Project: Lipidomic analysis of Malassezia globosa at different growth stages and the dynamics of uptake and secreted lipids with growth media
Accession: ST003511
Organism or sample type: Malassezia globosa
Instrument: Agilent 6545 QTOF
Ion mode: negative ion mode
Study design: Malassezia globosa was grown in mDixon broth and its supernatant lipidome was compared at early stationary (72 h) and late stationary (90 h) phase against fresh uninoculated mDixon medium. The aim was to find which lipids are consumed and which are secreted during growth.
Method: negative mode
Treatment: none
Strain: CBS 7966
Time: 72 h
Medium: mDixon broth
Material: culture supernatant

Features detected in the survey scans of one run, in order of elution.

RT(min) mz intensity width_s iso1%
28.11 109.041 1.5e3 3 -
28.13 114.936 1.3e3 11 -
28.14 107.013 9.4e2 3 -
28.15 225.795 1.8e3 13 -
28.17 223.025 1.0e3 2 -
28.20 132.879 1.1e3 25 -
28.23 223.028 1.3e3 2 -
28.24 161.004 1.5e3 3 -
28.24 230.765 9.7e2 5 -
28.25 107.013 1.0e3 6 -
28.26 151.021 1.1e3 5 -
28.26 107.025 1.1e3 6 -
28.27 152.019 1.7e3 4 -
28.27 134.875 9.0e2 4 -
28.30 234.762 1.1e3 7 -
28.30 106.042 9.5e2 2 -
28.31 171.831 2.2e3 7 -
28.34 132.879 9.6e2 6 -
28.35 284.268 1.3e3 2 -
28.35 148.008 1.1e3 4 -
28.36 141.020 1.2e3 2 -
28.36 165.041 9.6e2 3 -
28.37 222.023 1.8e3 4 -
28.37 166.908 1.0e3 3 -
28.38 180.013 1.5e3 2 -
28.38 138.860 1.1e3 6 -
28.39 134.877 1.0e3 15 -
28.39 224.019 1.3e3 4 -
28.39 108.012 9.0e2 15 -
28.40 197.024 9.7e2 5 -
28.41 111.004 1.4e3 11 -
28.41 132.879 9.5e2 16 -
28.42 232.764 1.2e3 3 -
28.44 119.025 1.3e3 2 -
28.46 157.007 1.2e3 10 -
28.48 199.018 1.1e3 7 -
28.49 182.921 1.2e3 2 -
28.49 227.792 1.0e3 4 -
28.50 181.010 1.7e3 3 -
28.50 174.829 1.6e3 1 -
28.52 110.007 1.0e3 3 -
28.52 149.006 9.9e2 6 -
28.54 225.016 1.2e3 4 -
28.54 109.009 1.9e3 11 -
28.56 107.025 1.2e3 3 -
28.57 198.022 9.4e2 4 -
28.61 180.013 1.2e3 4 -
28.64 152.019 1.7e3 9 -
28.64 264.967 1.2e3 5 -
28.66 158.012 1.7e3 3 -
28.66 154.015 1.5e3 7 -
28.67 223.021 1.5e3 7 -
28.72 181.010 1.1e3 8 -
28.75 104.000 1.3e3 3 -
28.76 116.026 1.2e3 3 -
28.76 134.877 9.5e2 4 -
28.77 107.013 1.0e3 6 -
28.77 166.908 1.1e3 2 -
28.79 107.025 1.6e3 7 -
28.84 148.008 9.2e2 2 -
28.86 180.924 1.4e3 3 -
28.87 168.836 2.2e3 4 -
28.90 134.877 9.8e2 5 -
28.91 175.023 9.2e2 4 -
28.94 224.018 9.1e2 5 -
28.95 104.998 1.9e3 2 -
28.96 216.935 9.1e2 4 -
29.01 983.994 1.2e3 2 -
29.02 181.010 1.6e3 6 -
29.04 223.019 1.3e3 4 -
29.05 151.021 1.2e3 3 -
29.05 132.022 9.4e2 3 -
29.05 119.025 1.1e3 6 -
29.06 221.025 1.5e3 4 -
29.06 223.026 9.9e2 4 -
29.07 174.956 1.3e3 7 -
29.07 220.027 1.4e3 3 -
29.07 134.877 1.0e3 7 -
29.07 325.185 9.3e2 4 -
29.07 198.021 8.9e2 4 -
29.12 965.913 9.1e2 2 -
29.16 157.872 1.1e3 4 -
29.20 107.013 9.2e2 4 -
29.21 134.877 9.4e2 5 -
29.22 177.017 1.8e3 29 -
29.22 130.017 1.7e3 5 -
29.22 146.909 9.6e2 2 -
29.23 182.989 1.7e3 3 -
29.24 174.829 1.1e3 4 -
29.24 127.897 1.1e3 7 -
29.26 165.905 1.0e3 3 -
29.28 105.017 9.3e2 2 -
29.30 132.879 1.1e3 7 -
29.34 155.874 1.6e3 3 -
29.34 174.956 1.3e3 3 -
29.34 138.860 1.1e3 8 -
29.37 311.169 1.5e3 4 -
29.37 109.009 1.1e3 4 -
29.39 284.269 9.5e2 7 -
29.40 249.020 9.6e2 2 -
